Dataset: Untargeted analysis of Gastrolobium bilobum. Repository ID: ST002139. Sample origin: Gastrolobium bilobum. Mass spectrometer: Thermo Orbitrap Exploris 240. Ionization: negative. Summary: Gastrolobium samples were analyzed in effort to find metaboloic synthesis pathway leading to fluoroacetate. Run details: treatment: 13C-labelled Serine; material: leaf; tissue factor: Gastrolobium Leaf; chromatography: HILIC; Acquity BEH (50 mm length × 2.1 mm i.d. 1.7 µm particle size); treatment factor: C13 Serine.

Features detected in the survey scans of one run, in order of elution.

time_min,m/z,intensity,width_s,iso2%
2.24,191.068,9.6e4,3,-
2.24,68.996,9.2e4,1,-
2.24,278.038,5.0e4,3,-
2.25,394.891,9.7e4,3,-
2.25,403.047,9.5e4,1,-
2.25,358.968,5.5e4,1,-
2.25,335.060,3.4e5,1,-
2.25,366.997,6.6e4,1,-
2.25,352.050,5.7e4,1,-
2.25,126.905,5.1e4,6,-
2.25,533.172,7.9e4,2,-
2.25,459.136,6.4e4,1,-
2.26,404.105,1.2e5,1,-
2.26,168.989,5.0e4,6,-
2.26,377.086,7.6e4,1,-
2.26,387.115,1.7e5,1,-
2.26,258.916,1.4e5,3,-
2.26,547.188,1.2e5,1,-
2.26,193.035,9.3e4,1,-
2.26,469.117,8.4e4,1,-
2.26,355.125,6.0e4,1,-
2.27,418.120,1.9e5,1,-
2.27,401.130,1.8e5,1,-
2.27,187.120,1.6e5,1,-
2.27,164.072,1.4e5,1,-
2.27,129.976,1.1e5,3,-
2.27,68.996,1.0e5,1,-
2.27,391.101,8.2e4,1,-
2.27,182.999,7.8e4,1,-
2.27,260.916,6.0e4,3,-
2.27,300.920,4.9e4,5,-
2.27,197.963,1.8e5,3,-
2.27,326.903,1.4e5,3,-
2.27,247.960,5.4e4,1,-
2.27,146.966,4.3e5,3,-
2.27,248.960,1.8e5,3,-
2.27,180.900,5.0e4,3,-
2.27,367.907,9.9e4,6,-
2.27,68.996,8.9e4,1,-
2.27,98.907,7.6e4,4,-
